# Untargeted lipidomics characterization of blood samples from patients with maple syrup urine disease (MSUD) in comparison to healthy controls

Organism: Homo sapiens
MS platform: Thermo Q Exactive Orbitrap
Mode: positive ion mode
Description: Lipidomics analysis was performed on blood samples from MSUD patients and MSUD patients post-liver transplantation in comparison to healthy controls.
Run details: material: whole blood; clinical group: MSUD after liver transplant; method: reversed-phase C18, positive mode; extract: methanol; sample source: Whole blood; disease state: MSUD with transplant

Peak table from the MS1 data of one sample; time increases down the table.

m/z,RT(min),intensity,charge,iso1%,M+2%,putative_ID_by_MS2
730.537,2.87,3.7e5,-,-,-,
786.599,2.89,3.0e8,1,49,-,
810.598,2.89,7.6e7,1,51,-,C46H84NO8P [M+H]+
718.537,2.89,7.2e7,1,44,11,
750.541,2.89,3.7e7,1,49,-,
836.612,2.89,8.3e6,1,48,-,
792.551,2.89,7.2e6,1,47,-,
748.583,2.89,5.1e6,1,45,-,
1478.112,2.89,1.2e6,1,111,-,
577.518,2.89,1.2e6,-,-,-,
734.621,2.89,9.6e5,-,-,-,
1470.078,2.89,7.8e5,-,-,-,
824.555,2.89,7.6e5,-,-,-,
196.647,2.89,5.3e5,-,-,-,
1444.064,2.89,4.0e5,-,-,-,
868.652,2.89,3.5e5,-,-,-,
768.552,2.91,5.3e7,1,47,16,
774.599,2.91,1.0e7,1,52,12,
809.651,2.91,8.3e6,1,49,-,
745.621,2.91,1.5e6,-,-,-,
844.652,2.91,1.5e6,1,48,-,
1486.079,2.91,1.0e6,-,-,-,
627.532,2.91,4.5e5,-,-,-,
818.567,2.91,3.3e5,-,-,-,
862.629,2.91,2.9e5,1,62,-,
812.613,2.93,5.8e7,1,50,-,
746.604,2.93,3.8e7,1,46,-,
744.552,2.93,3.6e7,1,47,-,
720.588,2.93,1.4e7,-,-,-,PC O-32:0; C40H82NO7P [M+H]+
794.567,2.93,1.1e7,1,50,-,
744.588,2.93,1.1e7,1,46,-,
429.372,2.93,3.5e6,1,31,-,
738.541,2.93,3.0e6,-,-,-,
764.557,2.93,2.2e6,-,-,-,PC O-36:6; C44H78NO7P [M+H]+
771.636,2.93,1.1e6,-,-,-,
790.532,2.93,6.6e5,-,-,-,
820.581,2.93,5.4e5,1,38,-,
802.572,2.93,5.0e5,1,62,-,
740.553,2.93,4.4e5,-,-,-,
824.610,2.93,4.1e5,-,-,-,
668.617,2.93,2.6e5,1,38,-,
762.599,2.95,6.7e7,1,46,13,
776.557,2.95,3.7e7,1,51,-,C45H79NO7P+
759.636,2.95,2.8e7,1,47,12,
702.542,2.95,2.0e7,1,42,11,C39H77NO7P+
796.619,2.95,9.9e6,1,46,-,
1337.864,2.95,5.9e6,1,80,-,
1354.891,2.95,3.3e6,-,-,-,
1311.849,2.95,2.6e6,1,72,-,
820.619,2.95,2.6e6,1,52,-,
800.614,2.95,1.6e6,-,-,-,C45H87NO8P+
732.553,2.95,1.6e6,1,39,-,C40H79NO8P+
820.652,2.95,7.9e5,-,-,-,
583.510,2.95,2.8e5,-,-,-,
788.614,2.97,1.5e8,1,48,13,C44H87NO8P+
752.557,2.97,7.2e7,1,49,18,
785.651,2.97,4.7e7,1,49,-,SM 40:2;O2; C45H89N2O6P [M+H]+
772.619,2.97,6.7e6,1,51,-,PC O-36:2; C44H86NO7P [M+H]+
838.629,2.97,3.0e6,1,50,-,
822.634,2.97,2.5e6,1,52,-,PC O-40:5; C48H88NO7P [M+H]+
734.604,2.97,5.0e5,-,-,-,
970.716,2.97,3.7e5,-,-,-,
758.603,2.97,3.6e5,-,-,-,
197.151,2.97,3.0e5,-,-,-,
807.634,2.97,2.4e5,-,-,-,
811.667,2.99,1.3e8,1,54,-,SM 42:3;O2; C47H91N2O6P [M+H]+
778.572,2.99,3.3e7,1,49,-,
728.557,2.99,9.8e6,1,48,-,C41H79NO7P+
846.668,2.99,1.9e6,-,-,-,
610.183,2.99,1.1e6,1,48,38,
833.648,2.99,7.9e5,-,-,-,
720.551,2.99,5.7e5,-,-,-,C39H79NO8P+
826.571,2.99,4.1e5,-,-,-,
864.645,2.99,4.0e5,1,50,-,PC 42:5; C50H90NO8P [M+H]+
746.568,3.01,3.4e7,1,46,12,
814.626,3.01,9.3e6,1,51,-,PC 38:2; C46H88NO8P [M+H]+
773.652,3.01,8.8e6,-,-,-,SM 39:1;O2; C44H89N2O6P [M+H]+
837.682,3.01,5.7e6,1,51,-,
796.583,3.01,5.6e6,1,48,-,
831.693,3.01,3.5e6,-,-,-,
772.583,3.01,3.3e6,1,41,-,
634.539,3.01,2.5e6,1,46,-,
532.438,3.01,2.4e6,-,-,-,
840.643,3.01,1.6e6,1,49,-,
766.573,3.01,1.4e6,1,52,-,
1134.785,3.01,1.3e6,1,64,-,
804.588,3.01,1.2e6,1,49,-,C47H83NO7P+
848.649,3.01,7.5e5,1,52,-,
550.216,3.01,5.1e5,1,55,-,
777.613,3.01,4.0e5,-,-,-,
799.667,3.03,2.8e7,1,51,-,
748.620,3.03,1.7e7,1,49,13,PC O-34:0; C42H86NO7P [M+H]+
663.453,3.03,6.0e6,1,47,-,Tris(2;4-di-tert-butylphenyl)phosphate; C42H63O4P [M+H]+
680.479,3.03,4.2e6,-,-,-,
824.649,3.03,2.3e6,1,34,-,
825.683,3.03,2.3e6,-,-,-,
829.678,3.03,2.3e6,1,58,-,
802.630,3.03,1.3e6,-,-,-,C45H88NO8P [M+H]+
866.661,3.03,9.2e5,-,-,-,
803.663,3.03,9.1e5,-,-,-,
550.627,3.03,5.9e5,1,38,-,
874.665,3.03,5.4e5,1,51,-,
1361.859,3.03,4.5e5,-,-,-,
696.649,3.03,2.9e5,-,-,-,
438.378,3.03,2.8e5,-,-,-,
780.588,3.05,2.7e7,1,48,17,
1339.880,3.05,9.1e6,1,77,30,
774.634,3.05,6.4e6,1,50,-,
1356.905,3.05,4.4e6,1,76,37,
972.733,3.05,2.0e6,-,-,-,
610.539,3.05,2.0e6,1,42,11,
264.268,3.05,6.1e5,1,21,-,
1365.895,3.05,4.9e5,-,-,-,
830.606,3.05,3.1e5,1,42,-,
660.553,3.05,2.6e5,-,-,-,
512.503,3.05,2.5e5,-,-,-,
1383.927,3.05,2.4e5,-,-,-,
813.682,3.07,4.2e8,1,52,-,SM 42:2;O2; C47H93N2O6P [M+H]+
787.667,3.07,1.2e8,1,50,14,
730.573,3.07,1.4e7,1,48,14,
816.645,3.07,4.0e6,1,41,-,
636.555,3.07,3.1e6,1,49,-,
871.735,3.07,1.8e6,-,-,-,
850.667,3.07,1.5e6,1,42,-,PC O-42:5; C50H92NO7P [M+H]+
809.649,3.07,8.8e5,-,-,-,
684.201,3.07,8.5e5,1,49,43,
159.041,3.07,6.7e5,-,-,-,
203.418,3.07,6.1e5,-,-,-,
900.684,3.07,3.4e5,-,-,-,
185.076,3.07,2.7e5,-,-,-,
839.698,3.09,1.8e7,1,55,-,
565.566,3.09,9.5e6,1,40,-,
835.664,3.09,3.0e6,1,63,-,C47H93N2NaO6P+
806.603,3.09,2.1e6,1,52,-,
876.682,3.09,1.9e6,1,59,-,
1136.800,3.09,1.8e6,1,69,23,
756.584,3.09,1.6e6,1,47,-,C43H83NO7P+
826.665,3.09,1.4e6,1,45,-,PC O-40:3; C48H92NO7P [M+H]+
842.661,3.09,1.1e6,-,-,-,
851.637,3.09,9.6e5,1,48,-,
1353.894,3.09,3.8e5,-,-,-,
801.683,3.12,4.4e7,1,52,14,
624.235,3.12,3.1e6,1,53,37,
852.681,3.12,1.6e6,1,53,16,PC O-42:4; C50H94NO7P [M+H]+
623.619,3.12,1.1e6,-,-,-,
832.619,3.12,9.2e5,-,-,-,
868.676,3.12,8.0e5,-,-,-,
827.698,3.14,9.1e6,-,-,-,
831.693,3.14,4.5e6,1,51,-,
974.747,3.14,2.3e6,-,-,-,
776.651,3.14,2.2e6,1,48,-,
808.620,3.14,1.9e6,1,46,-,
1367.912,3.14,1.8e6,1,70,-,
902.698,3.14,8.6e5,1,59,-,
1384.938,3.14,8.4e5,-,-,-,
662.571,3.14,7.2e5,1,49,-,
339.289,3.14,4.1e5,-,-,-,
449.337,3.14,3.6e5,-,-,-,
894.692,3.14,3.4e5,-,-,-,
313.273,3.14,3.1e5,-,-,-,
646.612,3.16,1.0e7,1,48,-,Cer 42:3;O2; C42H79NO3 [M+H]+
628.601,3.16,2.3e6,-,-,-,Cer 42:3;O2; C42H79NO3 [M+H-H2O]+
758.604,3.16,1.7e6,1,45,17,
639.574,3.16,1.2e6,-,-,-,
758.222,3.16,4.5e5,1,54,-,
819.667,3.16,4.3e5,-,-,-,
815.698,3.18,3.7e8,1,53,15,
841.714,3.18,2.5e7,1,54,-,
837.680,3.18,4.4e6,1,50,-,
878.698,3.18,3.1e6,1,50,-,
854.697,3.18,2.3e6,1,57,-,
873.751,3.18,2.2e6,1,55,-,
853.653,3.18,1.5e6,-,-,-,
844.676,3.18,1.2e6,-,-,-,PC 40:1; C48H94NO8P [M+H]+
784.618,3.18,1.2e6,1,46,-,
834.635,3.18,1.1e6,-,-,-,
904.713,3.18,7.3e5,1,56,-,
773.651,3.18,3.9e5,-,-,-,
698.254,3.20,6.2e6,1,67,47,
870.693,3.20,1.7e6,1,61,-,C50H96NO8P [M+H]+
698.607,3.20,1.6e6,1,52,-,
634.612,3.20,1.6e6,-,-,-,C41H79NO3 [M+H]+
810.635,3.20,9.6e5,1,44,-,C47H89NO7P+
896.709,3.20,8.2e5,-,-,-,PC 44:3; C52H98NO8P [M+H]+
867.730,3.20,4.0e5,-,-,-,SM 46:3;O2; C51H99N2O6P [M+H]+
836.647,3.20,3.5e5,-,-,-,
664.622,3.20,3.2e5,-,-,-,
860.653,3.20,2.3e5,-,-,-,
829.714,3.22,1.4e7,1,52,-,
739.634,3.22,8.4e5,-,-,-,
614.571,3.22,4.1e5,-,-,-,
696.592,3.22,3.8e5,-,-,-,
851.696,3.22,3.4e5,-,-,-,
737.619,3.22,2.7e5,-,-,-,
904.758,3.22,2.3e5,1,62,-,
648.628,3.24,5.4e7,1,46,-,
622.613,3.24,1.0e7,1,44,-,Cer 40:1;O2; C40H79NO3 [M+H]+
674.644,3.24,3.0e6,-,-,-,Cer 44:3;O2; C44H83NO3 [M+H]+
856.713,3.24,2.6e6,1,51,-,PC O-42:2; C50H98NO7P [M+H]+
735.732,3.24,1.3e6,-,-,-,
